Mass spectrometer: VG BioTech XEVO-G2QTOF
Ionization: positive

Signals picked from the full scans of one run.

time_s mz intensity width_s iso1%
331 188.955 1.6e2 13 -
331 406.197 1.4e2 1 -
331 548.206 2.5e2 3 -
331 569.243 2.3e2 3 -
331 223.989 1.6e2 4 -
332 737.320 2.3e2 2 62
332 453.256 2.2e2 1 -
332 738.356 1.8e2 2 -
332 171.993 1.5e2 3 -
332 155.103 1.5e2 5 -
332 182.988 1.3e2 1 -
332 365.144 3.0e2 1 -
332 169.973 2.2e2 2 -
332 381.142 1.7e2 1 -
332 163.039 1.6e2 8 -
332 102.035 1.6e2 3 -
332 186.980 1.5e2 1 -
332 90.505 1.4e2 3 -
333 548.195 2.2e2 8 -
333 149.928 1.9e2 3 -
333 169.981 1.8e2 1 -
333 183.139 1.4e2 10 -
333 740.350 1.3e2 3 35
333 525.273 3.0e2 3 -
333 778.352 3.2e2 4 -
333 779.363 3.1e2 2 37
334 487.269 1.7e2 8 -
334 739.203 1.5e2 5 -
334 431.225 3.0e2 6 -
334 525.281 1.9e2 5 -
334 1121.475 1.4e2 6 -
334 529.184 1.3e2 4 -
335 1204.457 4.5e2 4 -
335 1165.437 4.4e2 5 -
335 618.259 3.9e2 6 -
335 639.179 3.7e2 6 -
335 317.173 2.7e2 5 -
335 468.247 2.2e2 5 47
335 107.085 2.1e2 6 -
335 452.247 1.4e2 6 -
337 454.263 2.3e2 6 -
337 397.119 1.6e2 8 -
337 619.272 1.3e2 6 -
337 592.305 1.3e2 6 -
338 551.219 2.0e2 7 -
338 157.122 1.5e2 7 -
338 209.156 1.5e2 8 -
338 149.932 1.3e2 4 -
339 1071.497 1.6e2 6 -
339 574.296 1.9e2 4 -
339 139.112 1.8e2 12 -
339 483.316 1.7e2 5 -
339 405.280 2.9e2 5 -
339 574.277 2.8e2 6 -
339 576.339 1.8e2 3 -
340 594.244 4.0e2 4 -
340 423.288 3.6e2 4 -
340 188.200 2.3e2 4 -
340 188.207 1.9e2 3 -
340 183.135 1.4e2 3 -
341 171.100 2.3e2 3 -
341 186.960 1.7e2 3 -
341 597.212 1.3e2 2 -
341 533.222 3.1e2 7 -
341 595.327 2.3e2 2 -
341 406.210 2.1e2 3 -
341 435.256 1.9e2 5 -
341 438.230 1.7e2 2 -
342 110.019 2.6e2 6 -
342 99.080 1.9e2 3 -
342 597.247 1.6e2 3 -
342 577.307 1.4e2 3 -
342 542.215 1.3e2 5 -
342 130.006 1.7e2 5 -
342 154.991 1.6e2 4 -
342 541.215 4.3e2 5 36
342 533.231 2.6e2 3 44
342 156.991 1.8e2 5 -
342 643.248 1.8e2 2 -
342 703.301 1.4e2 4 -
343 525.273 1.9e2 4 -
343 443.310 1.9e2 6 -
343 784.404 1.5e2 4 -
343 703.328 2.6e2 4 33
343 365.144 2.4e2 6 -
343 317.174 2.2e2 3 -
343 467.234 1.7e2 4 -
343 587.333 2.7e2 4 -
343 595.230 2.4e2 4 -
343 546.302 2.2e2 2 -
343 535.234 4.5e2 4 43
343 784.425 2.5e2 3 -
343 533.208 1.8e2 4 -
343 609.169 1.5e2 5 -
343 536.253 1.3e2 4 -
344 125.098 4.3e2 7 -
344 707.347 2.6e2 4 -
344 451.246 2.4e2 4 -
344 143.037 1.9e2 5 -
344 708.363 1.7e2 3 -
344 171.148 1.4e2 5 -
346 568.221 3.2e2 4 -
346 157.122 2.3e2 4 -
346 183.140 2.0e2 7 -
346 139.109 1.9e2 4 -
346 602.260 1.5e2 4 -
346 283.165 1.5e2 5 -
346 805.351 1.4e2 5 -
346 433.246 1.8e2 3 -
346 90.507 1.6e2 3 -
346 110.020 4.0e2 5 -
346 130.008 3.0e2 6 -
346 171.152 1.5e2 2 -
346 531.200 1.4e2 4 -
347 576.300 2.9e2 5 -
347 130.051 2.5e2 2 -
347 576.352 1.6e2 5 -
347 365.138 1.4e2 1 -
347 199.986 1.3e2 4 -
347 143.043 1.4e2 1 -
348 109.101 1.3e2 7 -
348 90.504 2.4e2 2 -
348 128.951 2.2e2 6 -
348 111.521 1.7e2 5 -
348 171.990 1.7e2 5 -
348 163.039 1.6e2 3 -
348 209.158 1.6e2 2 -
348 139.112 1.5e2 2 -
348 576.344 1.4e2 1 -
348 182.986 1.4e2 2 -
348 149.932 1.3e2 2 -
349 184.985 2.1e2 4 -
349 431.223 1.5e2 1 32
349 139.989 1.5e2 6 -
349 112.520 1.5e2 2 -
349 171.994 1.4e2 10 -
349 784.408 1.3e2 2 -
349 186.955 2.7e2 2 -
349 265.178 1.8e2 9 -
349 533.222 4.1e2 8 -
349 171.099 2.6e2 2 -
349 147.931 1.4e2 10 -
351 723.362 2.6e2 3 -
351 999.454 2.2e2 7 -
351 513.203 1.9e2 7 -
351 399.150 1.4e2 9 -
351 607.227 1.3e2 9 -
352 151.074 3.7e2 7 -
352 630.303 3.7e2 9 -
352 107.085 3.1e2 8 -
352 551.210 2.7e2 9 -
352 633.709 2.1e2 6 -
352 537.116 1.4e2 8 -
352 991.554 1.4e2 8 -
352 435.253 1.3e2 10 -
355 603.272 3.3e2 9 -
355 551.220 2.8e2 7 -
355 95.084 2.0e2 9 -
355 680.185 1.7e2 9 -
355 567.168 1.5e2 7 -
358 171.098 2.9e2 2 -
358 382.139 2.2e2 8 -
358 682.188 1.4e2 9 -
358 130.966 2.5e2 7 -
359 169.975 3.7e2 2 -
359 171.147 1.4e2 2 -
359 188.959 1.7e2 9 -
359 600.291 4.0e2 3 -
360 623.183 2.5e2 2 -
360 141.982 1.4e2 7 -
361 90.503 1.4e2 2 -
361 549.216 2.1e2 3 -
361 281.152 2.0e2 5 -
361 546.309 1.9e2 4 -
361 541.224 2.3e2 4 -
361 169.120 1.4e2 3 -
363 299.165 3.7e2 4 -
363 90.506 3.6e2 3 -
363 110.020 3.2e2 3 -
363 1005.513 1.8e2 3 -
363 182.985 1.7e2 7 -
363 89.505 1.5e2 4 -
363 171.992 1.3e2 5 -
363 548.328 3.4e2 3 -
363 184.985 2.9e2 13 -
363 509.184 2.8e2 3 -
363 149.929 2.1e2 7 -
363 151.110 1.8e2 2 -
363 139.113 1.8e2 4 -
363 195.138 1.4e2 6 -
364 533.224 3.0e2 4 46
364 542.232 1.6e2 2 -
364 560.301 3.3e2 2 -
364 163.035 1.8e2 3 -
365 560.309 2.8e2 3 -
365 520.281 2.4e2 5 -
365 533.214 2.4e2 3 56
365 113.017 1.4e2 6 -
365 561.295 1.4e2 2 -
365 558.291 1.3e2 3 59
365 197.151 1.3e2 1 -
365 133.100 1.8e2 2 -
365 111.519 1.6e2 1 -
365 143.037 1.3e2 8 -
365 188.955 1.8e2 1 -
365 193.119 1.6e2 2 -
365 477.208 1.5e2 2 -
366 112.520 1.4e2 2 -
366 169.974 2.7e2 3 -
366 171.146 1.4e2 1 -
366 169.977 3.1e2 14 -
366 113.014 1.4e2 3 -
367 143.039 2.0e2 4 -
367 90.504 1.8e2 3 -
367 535.237 2.3e2 2 -
367 223.988 1.5e2 2 -
367 90.510 1.3e2 3 -
368 469.267 2.6e2 2 -
368 186.956 2.0e2 3 -
368 148.059 1.8e2 1 -
368 533.325 1.7e2 2 -
368 213.149 1.3e2 3 -
368 133.101 1.3e2 3 -
368 130.008 3.0e2 2 -
368 470.258 2.0e2 1 -
368 102.011 1.6e2 3 -
368 195.993 1.3e2 1 -
368 199.987 1.3e2 6 -
368 213.143 1.3e2 3 -
368 532.328 4.5e2 3 -
369 525.225 3.1e2 2 -
369 284.168 2.1e2 2 -
369 130.049 1.7e2 6 -
369 186.982 1.4e2 3 -
369 110.020 3.4e2 4 -
369 568.232 1.7e2 2 -
369 102.014 1.4e2 2 -
369 128.952 2.8e2 2 -
369 163.039 1.8e2 3 -
369 139.989 1.7e2 3 -
370 188.959 2.0e2 4 -
370 149.930 1.8e2 7 -
370 549.203 1.6e2 5 -
370 154.991 1.7e2 5 -
370 169.980 1.7e2 5 -
371 143.039 1.5e2 6 -
373 128.949 2.6e2 8 -
373 549.212 2.3e2 5 42
373 186.961 1.6e2 3 -
373 391.268 1.8e2 2 -
374 536.243 2.2e2 3 -
374 437.275 1.4e2 5 -
374 267.174 4.1e2 4 -
374 417.237 2.6e2 2 -
375 614.295 3.6e2 4 35
375 1040.510 2.4e2 3 89
375 534.215 1.9e2 6 -
375 239.182 1.7e2 3 -
375 107.085 1.4e2 4 -
375 587.265 1.4e2 3 -
376 267.180 2.5e2 4 -
376 607.203 3.9e2 6 -
376 365.140 3.1e2 4 -
376 417.241 2.5e2 3 -
377 147.930 1.8e2 6 -
377 126.099 1.9e2 4 -
377 163.036 1.3e2 2 -
378 128.954 2.2e2 2 -
378 199.987 1.4e2 3 -
378 535.232 2.2e2 5 -
378 186.956 2.0e2 8 -
378 209.154 1.5e2 2 -
378 596.321 1.4e2 3 -
378 600.281 1.9e2 2 -
378 190.956 1.3e2 11 -
379 600.303 1.7e2 6 -
379 549.213 2.2e2 4 -
379 509.188 1.4e2 1 -
380 159.963 1.6e2 4 -
380 188.956 1.6e2 5 -
380 197.156 1.6e2 4 -
380 295.227 2.4e2 4 -
380 130.011 1.6e2 4 -
380 171.138 1.5e2 3 -
382 110.020 3.9e2 3 -
382 90.505 2.9e2 4 -
382 435.251 1.9e2 3 -
382 472.269 1.7e2 4 -
382 91.505 1.6e2 4 -
382 453.278 2.4e2 4 -
382 534.359 2.1e2 3 -
382 507.311 2.1e2 2 -
382 113.016 1.6e2 3 -
382 275.199 1.4e2 2 -
382 453.260 4.1e2 3 -
382 506.303 3.5e2 3 -
382 293.216 2.5e2 2 -
382 143.042 2.4e2 3 -
382 111.520 2.2e2 9 -
382 267.172 2.1e2 1 -
382 87.045 2.1e2 2 -
382 367.192 2.0e2 4 -
382 190.956 2.0e2 1 -
382 109.100 1.6e2 2 -
383 195.993 1.7e2 1 -
383 156.990 1.7e2 6 -
383 535.350 2.6e2 1 -
383 243.102 3.8e2 2 -
383 184.984 3.1e2 5 -
383 139.989 2.3e2 4 -
383 171.994 1.5e2 6 -
383 182.984 1.5e2 11 -
383 143.039 2.3e2 5 -
383 504.301 2.1e2 1 -
384 155.106 4.2e2 3 -
384 163.040 1.6e2 3 -
384 202.949 1.5e2 2 -
384 94.044 1.3e2 2 -
384 433.243 2.2e2 1 -
384 452.237 1.7e2 2 -
384 135.115 1.4e2 2 -
384 532.326 3.6e2 3 -
384 525.226 2.4e2 2 -
384 417.246 1.3e2 1 -
385 205.142 2.4e2 3 -
385 102.012 2.3e2 4 -
385 452.258 2.1e2 1 -
385 596.284 1.9e2 8 -
385 209.151 1.8e2 2 -
385 197.152 1.4e2 1 -
385 433.237 3.4e2 2 -
385 153.128 3.4e2 1 -
385 169.976 3.2e2 9 -
385 149.931 2.2e2 6 -
385 533.217 2.2e2 5 -
385 130.966 1.8e2 3 -
385 530.306 1.8e2 2 -
385 742.377 1.7e2 3 -
385 128.954 1.3e2 3 -
385 516.203 2.0e2 2 -
386 169.123 1.8e2 3 -
386 243.100 1.5e2 2 -
386 190.959 1.4e2 2 -
386 533.226 2.8e2 2 -
386 451.239 2.5e2 1 -
386 505.307 1.9e2 2 -
386 182.958 1.4e2 3 -
386 130.967 1.8e2 2 -
386 435.257 1.5e2 3 -
386 185.156 1.4e2 1 -
387 223.165 1.4e2 2 -
387 102.034 1.8e2 3 -
387 295.232 1.7e2 1 -
387 128.950 2.2e2 2 -
387 111.522 2.1e2 4 -
387 199.172 1.4e2 2 -
387 184.982 2.4e2 2 -
387 185.150 1.8e2 2 -
388 110.020 3.4e2 5 -
388 169.979 2.6e2 2 -
388 148.061 1.4e2 1 -
388 153.126 3.1e2 7 -
388 567.227 1.5e2 1 -
388 532.315 1.3e2 5 -
388 186.958 2.0e2 4 -
388 186.955 2.1e2 5 -
388 241.180 1.5e2 5 -
389 163.036 1.6e2 3 -
389 153.130 2.6e2 5 -
389 295.227 1.6e2 2 -
389 130.007 3.2e2 10 -
389 110.017 2.3e2 2 -
390 139.989 2.9e2 5 -
390 156.990 1.3e2 4 -
392 553.259 2.6e2 3 46
392 125.096 2.6e2 3 -
392 90.505 2.4e2 7 -
392 267.176 2.2e2 3 -
392 128.949 2.0e2 2 -
392 311.220 1.5e2 3 -
392 437.281 1.4e2 3 -
392 147.928 1.3e2 5 -
392 293.187 3.0e2 3 -
392 553.252 2.0e2 5 -
392 472.273 1.6e2 4 -
393 471.278 3.8e2 5 -
393 516.326 1.8e2 3 -
393 265.154 1.6e2 1 -
393 534.338 3.1e2 4 -
393 469.251 1.7e2 5 -
393 163.044 1.5e2 4 -
393 588.291 1.4e2 3 -
393 112.516 1.4e2 5 -
393 455.275 3.8e2 5 -
393 283.169 2.9e2 6 -
393 471.263 2.4e2 2 -
393 553.239 2.3e2 4 -
393 516.338 1.7e2 3 -
393 130.965 2.8e2 7 -
393 690.365 2.8e2 3 33
